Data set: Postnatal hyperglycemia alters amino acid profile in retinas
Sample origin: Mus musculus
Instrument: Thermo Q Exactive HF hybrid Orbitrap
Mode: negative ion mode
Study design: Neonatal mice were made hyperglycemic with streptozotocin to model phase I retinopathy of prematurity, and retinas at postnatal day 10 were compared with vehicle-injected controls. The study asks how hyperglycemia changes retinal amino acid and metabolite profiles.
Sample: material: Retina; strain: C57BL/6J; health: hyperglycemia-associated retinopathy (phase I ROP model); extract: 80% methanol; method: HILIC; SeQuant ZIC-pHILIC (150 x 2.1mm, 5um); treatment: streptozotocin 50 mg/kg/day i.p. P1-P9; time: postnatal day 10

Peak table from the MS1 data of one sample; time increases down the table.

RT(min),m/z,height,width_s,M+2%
8.52,294.903,1.7e4,30,-
8.52,270.946,1.6e4,53,-
8.55,159.067,2.0e4,11,-
8.57,265.044,3.2e4,17,-
8.57,156.942,2.9e4,45,-
8.57,305.036,1.6e4,15,-
8.62,173.056,1.2e5,14,-
8.62,81.045,8.6e4,18,-
8.62,125.034,5.0e4,17,-
8.62,91.039,2.5e4,17,-
8.62,190.970,2.2e4,21,-
8.62,150.007,1.7e4,20,-
8.64,159.029,5.1e4,19,-
8.64,345.055,3.1e4,12,-
8.64,252.009,2.6e4,18,-
8.64,299.052,2.1e4,14,-
8.64,367.037,1.9e4,12,-
8.64,256.006,1.7e4,17,-
8.64,159.067,1.6e4,4,-
8.67,212.016,1.3e5,17,-
8.67,133.014,5.8e4,15,-
8.67,323.073,5.0e4,12,-
8.67,277.988,3.4e4,18,-
8.67,151.038,2.9e4,15,-
8.67,301.091,2.6e4,12,-
8.67,317.980,2.1e4,18,-
8.69,85.028,1.2e5,40,-
8.69,234.024,5.0e4,18,-
8.69,94.996,3.9e4,78,-
8.71,96.976,1.1e5,109,-
8.71,364.985,1.8e4,19,-
8.71,293.997,1.8e4,22,-
8.71,276.931,1.7e4,70,-
8.73,345.023,3.1e4,19,-
8.73,174.977,2.1e4,12,-
8.73,198.953,2.0e4,151,-
8.73,154.086,1.6e4,85,-
8.75,294.993,7.5e4,23,-
8.75,190.972,2.8e4,14,-
8.77,128.991,1.8e4,13,-
8.80,132.056,7.6e4,22,-
8.80,145.051,6.6e4,10,-
8.80,163.062,5.5e4,14,-
8.80,131.035,4.5e4,14,-
8.80,133.051,4.0e4,14,-
8.80,136.050,3.6e4,14,-
8.80,148.050,3.2e4,14,-
8.80,121.051,3.1e4,14,-
8.80,122.035,3.0e4,11,-
8.80,150.066,2.8e4,14,-
8.80,186.078,2.8e4,14,-
8.80,147.066,2.4e4,7,-
8.80,171.067,2.4e4,10,-
8.80,149.046,2.3e4,11,-
8.80,108.019,2.3e4,7,-
8.80,159.067,2.3e4,13,-
8.80,157.051,2.0e4,14,-
8.80,118.040,1.9e4,13,-
8.80,175.062,1.8e4,22,-
8.80,177.077,1.7e4,22,-
8.83,128.070,6.4e4,17,-
8.83,372.971,1.9e4,23,-
8.83,172.062,1.9e4,9,-
8.85,608.078,7.7e4,13,-
8.85,179.034,7.0e4,17,-
8.85,300.039,4.6e4,19,-
8.85,233.077,3.0e4,17,-
8.85,152.001,2.3e4,13,-
8.85,630.060,1.7e4,13,-
8.87,451.041,1.9e4,15,-
8.90,311.037,4.2e4,14,-
8.90,260.088,2.6e4,14,-
8.90,315.045,1.6e4,14,-
8.92,381.031,3.4e4,23,-
8.92,261.066,2.3e4,21,-
8.94,308.098,3.0e4,16,-
8.96,240.054,4.7e4,18,-
8.96,290.037,2.5e4,14,-
8.98,76.969,1.3e5,191,-
8.98,198.979,5.8e4,15,-
8.98,410.030,3.0e4,21,-
8.98,121.081,2.3e4,13,-
8.98,456.101,2.0e4,17,-
9.01,344.058,1.1e5,21,-
9.01,366.066,9.4e4,19,-
9.01,91.039,2.0e4,5,-
9.01,116.048,1.9e4,11,-
9.01,388.049,1.5e4,21,-
9.03,283.081,7.5e4,18,-
9.03,371.083,5.9e4,15,-
9.03,609.140,3.6e4,15,-
9.03,94.997,2.8e4,24,-
9.05,587.158,8.9e4,15,-
9.05,305.011,1.6e4,16,-
9.07,145.051,5.3e4,14,-
9.07,119.034,3.4e4,18,-
9.07,93.018,3.4e4,31,-
9.07,341.072,2.0e4,13,-
9.07,159.067,1.7e4,4,-
9.07,173.056,1.6e4,17,-
9.10,105.018,7.8e4,16,-
9.10,282.169,3.6e4,19,-
9.12,118.917,1.2e5,9,-
9.12,305.062,3.4e4,14,-
9.12,345.080,3.3e4,22,-
9.15,131.045,1.2e5,13,-
9.15,277.086,4.8e4,14,-
9.15,245.043,3.7e4,15,-
9.15,288.021,3.0e4,14,-
9.15,419.129,2.9e4,11,-
9.17,212.023,1.2e5,15,-
9.17,236.004,1.0e5,22,-
9.17,306.083,5.0e4,14,-
9.17,145.061,3.0e4,14,-
9.17,210.043,2.8e4,17,-
9.17,253.031,2.1e4,36,-
9.17,232.064,1.9e4,11,-
9.20,114.032,4.9e4,14,-
9.20,201.124,3.0e4,17,-
9.20,140.985,2.7e4,57,-
9.20,177.039,2.2e4,26,-
9.20,288.072,2.1e4,14,-
9.22,259.004,4.8e4,14,-
9.22,154.047,3.0e4,13,-
9.22,222.043,2.9e4,19,-
9.22,507.122,2.0e4,11,-
9.22,115.052,1.7e4,17,-
9.24,254.034,3.2e4,19,-
9.24,143.034,2.9e4,25,-
9.24,260.012,1.6e4,11,-
9.26,485.140,5.4e4,11,-
9.26,308.013,3.1e4,12,-
9.26,317.111,2.2e4,8,-
9.26,339.093,2.1e4,8,-
9.26,378.104,1.9e4,21,-
9.26,242.079,1.7e4,15,-
9.26,119.065,1.6e4,12,-
9.29,242.040,1.1e5,14,-
9.29,463.158,5.5e4,15,-
9.29,122.975,5.3e4,83,-
9.29,180.021,4.8e4,7,-
9.29,378.134,3.2e4,11,-
9.29,276.054,2.6e4,21,-
9.29,166.017,2.5e4,18,-
9.29,427.086,2.3e4,14,-
9.29,203.091,1.9e4,16,-
9.29,301.140,1.6e4,14,-
9.31,229.048,1.8e4,11,-
9.33,114.077,4.6e4,7,-
9.35,405.104,1.4e5,22,-
9.35,373.097,1.0e5,18,-
9.35,187.108,8.9e4,13,-
9.35,216.098,3.4e4,16,-
9.35,608.161,2.2e4,18,-
9.35,282.120,2.0e4,33,-
9.38,109.040,1.1e5,15,-
9.38,180.023,1.0e5,4,-
9.38,132.056,7.7e4,7,-
9.38,145.051,7.1e4,4,-
9.38,163.061,7.0e4,7,-
9.38,355.086,5.3e4,22,-
9.38,131.035,4.2e4,14,-
9.38,110.035,3.9e4,15,-
9.38,122.035,3.8e4,9,-
9.38,136.050,3.7e4,14,-
9.38,133.051,3.4e4,12,-
9.38,121.051,3.3e4,9,-
9.38,154.061,3.2e4,22,-
9.38,596.206,3.2e4,15,-
9.38,138.066,2.6e4,17,-
9.38,108.019,2.6e4,14,-
9.38,159.067,2.4e4,7,-
9.38,118.040,2.3e4,14,-
9.38,594.210,2.3e4,18,-
9.38,175.062,2.1e4,10,-
9.38,134.035,2.0e4,9,-
9.38,130.040,2.0e4,16,-
9.38,171.067,1.8e4,16,-
9.38,208.934,1.8e4,19,-
9.38,157.051,1.6e4,18,-
9.38,392.060,1.5e4,21,-
9.40,265.044,1.3e5,15,-
9.40,151.060,8.9e4,19,-
9.40,246.109,4.7e4,17,-
9.40,202.082,3.6e4,16,-
9.40,93.018,3.4e4,30,-
9.40,124.006,3.1e4,14,-
9.40,236.023,2.9e4,24,-
9.40,150.066,2.6e4,15,-
9.40,149.046,1.9e4,13,-
9.42,205.082,1.3e5,15,-
9.42,206.030,1.1e5,50,-
9.42,132.029,7.7e4,13,-
9.42,168.077,6.9e4,13,-
9.42,403.555,5.0e4,16,-
9.42,221.059,4.1e4,16,-
9.42,145.051,4.1e4,7,-
9.42,336.898,3.8e4,18,-
9.42,243.062,2.2e4,17,-
9.42,580.161,2.1e4,14,-
9.42,270.065,2.1e4,22,-
9.42,362.017,1.8e4,12,-
9.42,380.028,1.7e4,14,-
9.42,147.066,1.5e4,18,-
9.45,391.154,1.2e5,15,-
9.45,371.167,1.2e5,10,-
9.45,399.096,8.8e4,14,-
9.45,225.054,8.1e4,44,-
9.45,119.049,7.7e4,14,-
9.45,170.996,6.6e4,23,-
9.45,355.031,4.9e4,15,-
9.45,364.059,4.7e4,17,-
9.45,371.109,3.9e4,23,-
9.45,382.121,3.6e4,21,-
9.45,789.235,3.0e4,14,-
9.45,207.029,3.0e4,12,-
9.45,278.081,2.7e4,14,-
9.45,542.214,2.3e4,10,-
9.45,364.110,2.2e4,20,-
9.45,184.060,2.0e4,21,-
9.45,222.859,1.9e4,18,-
9.45,254.697,1.8e4,18,-
9.45,279.991,1.8e4,15,-
9.45,275.071,1.7e4,14,-
9.45,409.123,1.7e4,11,-
9.45,332.135,1.7e4,14,-
9.45,278.043,1.6e4,15,-
9.45,218.022,1.6e4,26,-
9.45,300.120,1.6e4,18,-
9.45,415.131,1.6e4,22,-
9.45,114.018,1.6e4,22,-
9.47,163.039,1.4e5,17,-
9.47,189.089,9.4e4,14,-
9.47,241.094,6.9e4,17,-
9.47,181.063,6.6e4,17,-
9.47,175.071,5.8e4,32,-
9.47,305.045,5.3e4,22,-
9.47,432.009,3.2e4,18,-
9.47,392.146,2.3e4,13,-
9.47,306.076,1.9e4,26,-
9.50,189.003,1.3e5,28,-
9.50,117.018,1.1e5,22,-
9.50,316.980,6.6e4,10,-
9.50,290.088,5.9e4,17,-
9.50,295.084,2.6e4,10,-
9.50,196.073,2.6e4,14,-
9.50,300.025,2.1e4,22,-
9.50,179.935,1.9e4,12,-
9.52,116.927,8.5e4,32,-
9.52,138.022,7.4e4,14,-
9.52,239.003,6.1e4,13,-
9.52,338.085,5.6e4,11,-
9.52,334.991,4.9e4,14,-
9.52,245.114,4.2e4,13,-
9.52,194.905,4.1e4,29,-
9.52,279.052,2.4e4,10,-
9.52,173.081,2.3e4,10,-
9.52,397.168,2.2e4,8,-
9.52,238.007,1.8e4,11,-
9.54,220.007,6.7e4,8,-
9.54,522.245,5.7e4,11,-
9.54,212.075,4.3e4,24,-
9.54,171.077,4.2e4,15,-
9.54,269.062,3.9e4,13,-
9.54,134.060,2.0e4,18,-
9.57,232.924,1.0e5,5,-
9.57,308.995,7.9e4,12,-
9.57,236.004,5.8e4,31,-
9.57,146.965,3.5e4,8,-
9.57,257.043,3.3e4,15,-
9.57,326.072,2.4e4,21,-
9.57,143.915,2.4e4,7,-
9.57,242.114,2.1e4,15,-
9.57,461.179,1.8e4,13,-
9.59,96.976,9.3e4,8,-
9.59,135.057,8.5e4,9,-
9.59,342.104,7.6e4,10,-
9.59,544.228,6.3e4,10,-
9.59,293.049,3.7e4,10,-
9.59,91.039,2.1e4,12,-
9.59,390.140,2.0e4,15,-
9.61,303.058,2.3e4,8,-
9.61,332.125,2.1e4,17,-
9.63,363.154,5.8e4,10,-
9.63,162.076,4.1e4,17,-
9.63,345.103,2.3e4,20,-
9.63,326.062,1.9e4,14,-
9.63,304.080,1.7e4,10,-
9.63,351.199,1.6e4,14,-
9.66,309.046,8.3e4,24,-
9.66,282.029,4.7e4,19,-
9.66,502.277,2.6e4,10,-
9.66,325.041,2.6e4,25,-
9.66,144.065,2.0e4,17,-
9.68,94.996,3.4e4,7,-
9.68,145.051,3.3e4,16,-
9.68,91.038,1.7e4,14,-
9.70,107.933,6.4e4,125,-
9.70,209.066,2.1e4,16,-
9.70,205.832,1.6e4,18,-
9.73,160.097,7.9e4,14,-
9.73,225.037,4.6e4,11,-
9.73,83.013,4.3e4,22,-
9.73,148.062,3.7e4,18,-
9.73,152.995,3.2e4,14,-
9.73,224.999,2.9e4,16,-
9.73,144.029,2.4e4,16,-
9.73,187.060,2.0e4,36,-
9.73,360.130,1.9e4,12,-
9.73,130.050,1.8e4,19,-
9.73,203.834,1.7e4,23,-
9.73,146.081,1.6e4,18,-
9.75,158.045,1.4e5,11,-
9.75,73.028,1.1e5,19,-
9.75,211.001,1.0e5,14,-
9.75,141.016,8.6e4,15,-
9.75,347.025,6.0e4,16,-
9.75,185.006,5.8e4,15,-
9.75,262.129,5.7e4,11,-
9.75,231.011,4.9e4,25,-
9.75,383.203,3.1e4,11,-
9.75,236.070,1.9e4,20,-
9.75,99.044,1.8e4,15,-
9.75,350.073,1.6e4,10,-
9.77,220.118,5.8e4,15,-
9.77,206.103,3.1e4,15,-
9.77,175.024,1.8e4,18,-
9.80,149.044,1.1e5,12,-
9.80,94.962,3.8e4,24,-
9.80,437.070,3.5e4,14,-
9.80,158.118,3.1e4,14,-
9.80,201.087,1.9e4,16,-
9.80,232.093,1.7e4,61,-
9.80,341.072,1.6e4,12,-
9.82,163.024,1.2e5,14,-
9.82,267.025,3.8e4,12,-
9.82,103.002,3.4e4,19,-
9.82,346.055,2.6e4,19,-
9.82,144.102,2.5e4,16,-
9.82,214.832,1.6e4,23,-
9.84,135.057,3.5e4,9,-
9.84,94.996,3.3e4,11,-
9.84,226.038,3.3e4,12,-
9.86,315.093,1.1e5,11,-
9.86,135.001,3.6e4,9,-
9.86,365.036,3.2e4,22,-
9.86,94.963,3.1e4,9,-
9.86,344.040,2.3e4,14,-
9.86,353.072,2.0e4,16,-
9.86,246.981,2.0e4,19,-
9.86,257.077,1.7e4,11,-
9.88,252.065,1.1e5,23,5
9.88,113.023,4.6e4,22,-
9.88,323.079,3.6e4,11,-
9.88,308.995,2.9e4,11,-
9.88,135.056,2.8e4,9,-
9.88,242.051,2.6e4,18,-
9.88,157.011,2.0e4,13,-
9.88,371.083,1.9e4,12,-
9.88,367.105,1.7e4,15,-
9.90,211.039,7.1e4,21,-
9.90,125.898,6.1e4,26,-
9.90,127.896,4.2e4,23,-
9.90,136.862,3.9e4,9,-
9.90,405.096,2.7e4,12,-
9.90,145.061,2.6e4,29,-
9.93,122.966,3.7e4,15,-
9.93,199.000,3.6e4,13,-
9.93,184.967,3.1e4,18,-
9.93,194.939,2.9e4,15,-
9.93,348.087,1.6e4,20,-
9.95,125.899,1.2e5,20,-
9.95,162.959,5.6e4,12,-
9.95,188.938,5.1e4,13,-
9.95,153.016,4.2e4,13,-
9.95,180.033,3.4e4,12,-
9.95,164.038,3.4e4,15,-
9.95,215.055,3.2e4,7,-
9.95,134.972,2.3e4,15,-
9.95,143.034,2.2e4,18,-
9.95,159.541,1.9e4,14,-
9.95,194.990,1.7e4,10,-
9.95,170.051,1.6e4,14,-
9.98,342.074,3.5e4,12,-
9.98,166.956,3.3e4,15,-
9.98,110.975,1.8e4,15,-
9.98,222.914,1.6e4,11,-
10.00,156.942,2.9e4,19,-
10.00,217.082,2.4e4,16,-
10.00,173.830,2.2e4,7,-
10.00,91.039,1.8e4,15,-
10.02,255.822,2.9e4,7,-
10.02,257.819,2.6e4,8,-
10.02,158.943,1.8e4,10,-
10.02,246.897,1.6e4,7,-
10.04,176.825,4.5e4,8,-
10.04,180.925,3.8e4,10,-
10.04,202.082,2.1e4,26,-
10.07,171.833,3.6e4,7,-
10.07,321.049,3.0e4,17,-
